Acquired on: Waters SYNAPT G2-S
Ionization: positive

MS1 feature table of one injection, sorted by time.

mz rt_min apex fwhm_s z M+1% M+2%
398.246 10.43 4.0e2 6 - - -
397.173 10.43 3.8e2 8 - - -
619.217 10.43 3.6e2 6 - - -
764.373 10.43 3.3e2 6 - - -
289.178 10.43 3.2e2 13 - - -
91.499 10.43 1.1e2 7 - - -
419.179 10.46 3.3e2 11 - - -
177.124 10.46 3.1e2 17 - - -
309.206 10.46 2.8e2 10 - - -
207.170 10.46 1.9e2 23 - - -
131.924 10.46 1.2e2 16 - - -
147.110 10.48 2.5e2 15 - - -
163.033 10.48 2.5e2 15 - - -
307.189 10.48 1.9e2 18 - - -
142.959 10.48 1.9e2 10 - - -
125.063 10.48 1.3e2 9 - - -
460.203 10.50 4.5e2 16 - - -
213.885 10.50 3.6e2 17 - - -
361.182 10.50 3.3e2 6 - - -
218.152 10.50 2.9e2 15 - - -
117.953 10.50 2.8e2 32 - - -
235.168 10.50 2.6e2 9 - - -
381.189 10.50 2.6e2 23 - - -
251.159 10.50 2.1e2 14 - - -
305.209 10.50 2.1e2 6 - - -
175.105 10.50 2.1e2 22 - - -
117.063 10.50 1.7e2 7 - - -
123.074 10.50 1.4e2 9 - - -
257.135 10.54 3.7e2 6 - - -
429.246 10.54 2.5e2 7 - - -
293.209 10.54 2.4e2 21 - - -
109.963 10.54 2.3e2 25 - - -
526.834 10.54 2.2e2 9 - - -
265.176 10.54 2.0e2 10 - - -
271.264 10.54 1.6e2 9 - - -
171.095 10.54 1.5e2 9 - - -
137.958 10.55 4.2e2 14 - - -
413.144 10.55 4.1e2 20 - - -
537.226 10.55 3.5e2 6 - - -
149.091 10.55 1.7e2 28 - - -
